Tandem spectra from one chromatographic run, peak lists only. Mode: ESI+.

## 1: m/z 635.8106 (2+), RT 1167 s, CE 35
peak 190.119 / 21
peak 221.077 / 30
peak 255.175 / 20
peak 256.221 / 41
peak 337.445 / 20
peak 379.366 / 25
peak 381.474 / 22
peak 397.375 / 30
peak 415.274 / 33
peak 423.258 / 26
peak 455.253 / 32
peak 473.202 / 59
peak 474.274 / 52
peak 487.061 / 31
peak 516.199 / 40
peak 574.364 / 45
peak 575.378 / 999
peak 578.192 / 32
peak 591.447 / 83
peak 603.224 / 40
peak 607.267 / 22
peak 617.424 / 274
peak 618.214 / 58
peak 771.745 / 41

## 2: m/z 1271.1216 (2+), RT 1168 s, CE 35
peak 592.388 / 50
peak 754.469 / 28
peak 1030.404 / 55
peak 1048.432 / 83
peak 1090.445 / 23
peak 1210.458 / 999
peak 1252.538 / 31

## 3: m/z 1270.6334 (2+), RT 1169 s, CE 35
peak 592.466 / 45
peak 754.518 / 35
peak 1030.516 / 59
peak 1048.547 / 94
peak 1090.547 / 24
peak 1108.408 / 22
peak 1210.462 / 999
peak 1252.542 / 44

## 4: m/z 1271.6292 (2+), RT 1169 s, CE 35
peak 592.396 / 32
peak 593.419 / 22
peak 1030.550 / 29
peak 1031.549 / 45
peak 1048.488 / 22
peak 1049.497 / 71
peak 1109.520 / 27
peak 1210.469 / 395
peak 1211.527 / 999
peak 1253.604 / 36

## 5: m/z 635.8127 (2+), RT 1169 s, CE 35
peak 255.223 / 74
peak 274.363 / 30
peak 411.664 / 25
peak 413.429 / 81
peak 472.922 / 35
peak 473.695 / 57
peak 557.421 / 25
peak 563.700 / 52
peak 571.769 / 41
peak 575.345 / 999
peak 576.529 / 94
peak 605.379 / 33
peak 617.389 / 112
peak 618.432 / 37

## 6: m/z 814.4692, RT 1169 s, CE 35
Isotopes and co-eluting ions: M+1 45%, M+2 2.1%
peak 574.477 / 75
peak 592.355 / 78
peak 634.374 / 41
peak 652.299 / 23
peak 754.366 / 999

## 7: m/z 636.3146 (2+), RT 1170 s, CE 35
peak 256.106 / 76
peak 303.109 / 37
peak 396.492 / 62
peak 412.723 / 117
peak 486.512 / 89
peak 574.537 / 125
peak 575.337 / 789
peak 576.384 / 999
peak 592.630 / 34
peak 745.979 / 240

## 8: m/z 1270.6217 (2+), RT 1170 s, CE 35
peak 592.503 / 40
peak 754.455 / 27
peak 1030.342 / 62
peak 1048.443 / 90
peak 1108.490 / 23
peak 1210.473 / 999
peak 1252.507 / 33

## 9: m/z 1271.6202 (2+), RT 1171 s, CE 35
peak 592.448 / 48
peak 593.463 / 30
peak 754.460 / 30
peak 755.521 / 25
peak 1030.501 / 30
peak 1031.492 / 51
peak 1048.444 / 58
peak 1049.526 / 79
peak 1109.620 / 29
peak 1210.563 / 581
peak 1211.504 / 999
peak 1253.595 / 36

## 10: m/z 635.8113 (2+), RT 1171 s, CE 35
peak 232.221 / 27
peak 256.262 / 34
peak 412.154 / 24
peak 413.466 / 85
peak 424.360 / 20
peak 425.364 / 20
peak 455.356 / 56
peak 473.432 / 93
peak 474.353 / 29
peak 574.534 / 71
peak 575.375 / 999
peak 576.533 / 104
peak 578.005 / 52
peak 593.318 / 71
peak 617.487 / 119
peak 618.373 / 23

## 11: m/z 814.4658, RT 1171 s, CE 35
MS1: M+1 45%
peak 574.476 / 95
peak 592.480 / 68
peak 634.303 / 28
peak 652.430 / 22
peak 754.436 / 999

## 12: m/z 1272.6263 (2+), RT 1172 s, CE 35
peak 592.519 / 38
peak 593.433 / 32
peak 755.525 / 33
peak 1030.580 / 26
peak 1031.569 / 38
peak 1032.569 / 38
peak 1049.440 / 52
peak 1050.434 / 85
peak 1110.461 / 22
peak 1210.398 / 102
peak 1211.494 / 402
peak 1212.467 / 999
peak 1213.581 / 50
peak 1254.517 / 42

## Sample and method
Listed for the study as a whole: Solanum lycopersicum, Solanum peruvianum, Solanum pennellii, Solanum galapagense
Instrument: LTQ-FT (Thermo Fisher Scientific)
Sample: cultivar: LA1589; organism: Solanum pimpinellifolium; tissue: fruit
Dataset: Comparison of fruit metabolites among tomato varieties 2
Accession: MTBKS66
